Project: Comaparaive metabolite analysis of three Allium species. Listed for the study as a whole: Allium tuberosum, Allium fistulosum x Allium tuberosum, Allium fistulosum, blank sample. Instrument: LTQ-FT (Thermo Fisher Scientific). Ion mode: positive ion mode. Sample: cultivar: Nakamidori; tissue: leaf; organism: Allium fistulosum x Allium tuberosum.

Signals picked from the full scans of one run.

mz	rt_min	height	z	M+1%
308.001	52.44	4.2e4	-	-
1072.316	52.44	3.7e4	1	91
1012.312	52.44	2.6e4	-	-
623.502	52.44	2.1e4	1	50
1014.312	52.44	1.6e4	-	-
359.752	52.44	1.6e4	-	-
818.919	52.44	1.5e4	-	-
1113.344	52.44	1.4e4	1	92
376.045	52.47	6.5e4	1	13
924.276	52.47	3.8e4	-	-
852.253	52.47	2.6e4	-	-
700.540	52.47	2.0e4	-	-
866.268	52.47	1.8e4	-	-
553.598	52.47	1.8e4	-	-
811.406	52.47	1.6e4	-	-
376.050	52.47	1.5e4	-	-
716.233	52.50	9.6e4	1	44
378.029	52.50	4.3e4	-	-
1086.332	52.50	4.3e4	-	-
309.998	52.50	4.0e4	-	-
1088.331	52.50	2.8e4	-	-
470.359	52.50	2.2e4	-	-
941.289	52.50	1.6e4	-	-
569.193	52.50	1.5e4	-	-
557.174	52.50	1.5e4	-	-
1126.696	52.52	3.0e4	-	-
600.414	52.52	1.8e4	-	-
816.990	52.55	2.8e4	-	-
814.992	52.55	2.2e4	-	-
519.132	52.55	1.5e4	-	-
371.102	52.58	2.6e4	-	-
818.987	52.58	1.9e4	-	-
999.565	52.58	1.8e4	-	-
1280.729	52.64	2.5e4	-	-
1009.665	52.64	2.4e4	1	89
391.285	52.64	2.2e4	-	-
1147.337	52.64	1.6e4	1	89
776.220	52.64	1.5e4	-	-
687.188	52.64	1.3e4	-	-
1141.628	52.64	1.3e4	-	-
777.556	52.67	7.9e4	1	42
378.040	52.67	4.2e4	-	-
958.585	52.67	3.9e4	2	114
970.653	52.67	3.4e4	1	69
961.592	52.67	3.4e4	1	59
615.490	52.67	2.6e4	-	-
1271.737	52.67	2.1e4	1	94
815.996	52.67	1.6e4	-	-
1281.229	52.67	1.5e4	-	-
806.462	52.67	1.4e4	-	-
1132.748	52.69	3.2e4	1	72
554.169	52.69	2.4e4	-	-
1279.725	52.69	2.0e4	2	162
601.428	52.69	1.9e4	-	-
1023.564	52.69	1.5e4	-	-
1161.352	52.69	1.4e4	-	-
489.281	52.72	4.9e4	2	55
939.611	52.72	4.7e4	1	54
628.186	52.72	2.7e4	-	-
575.108	52.72	1.7e4	-	-
977.568	52.72	1.4e4	-	-
817.994	52.72	1.3e4	-	-
617.423	52.74	9.7e4	1	42
1215.529	52.74	3.7e4	1	96
537.143	52.74	2.1e4	-	-
619.439	52.74	2.0e4	-	-
1314.649	52.77	1.7e4	-	-
469.349	52.80	1.5e4	-	-
997.576	52.83	3.3e4	1	83
235.183	52.86	6.8e4	1	16
607.241	52.86	3.0e4	-	-
606.286	52.86	1.5e4	-	-
608.347	52.93	2.9e4	-	-
779.573	52.93	2.3e4	-	-
608.255	52.96	1.0e5	1	21
655.280	52.96	4.1e4	-	-
603.894	52.96	1.5e4	-	-
583.406	52.99	2.6e4	-	-
607.215	52.99	1.4e4	-	-
608.265	53.02	7.9e4	-	-
608.330	53.02	5.5e4	-	-
609.321	53.02	2.9e4	-	-
1124.728	53.02	2.6e4	1	61
623.290	53.02	2.3e4	-	-
609.312	53.05	8.2e4	-	-
608.242	53.05	3.8e4	-	-
1213.413	53.05	3.7e4	1	87
1385.867	53.05	3.5e4	1	88
1271.759	53.08	2.4e4	-	-
608.233	53.08	2.1e4	-	-
1269.695	53.08	1.6e4	-	-
607.260	53.11	6.8e4	-	-
665.348	53.11	2.5e4	-	-
379.039	53.15	6.4e4	-	-
796.599	53.15	3.6e4	-	-
607.232	53.15	1.7e4	-	-
1269.751	53.18	7.7e4	1	78
629.277	53.18	3.6e4	-	-
617.517	53.18	3.4e4	-	-
1147.081	53.18	2.6e4	-	-
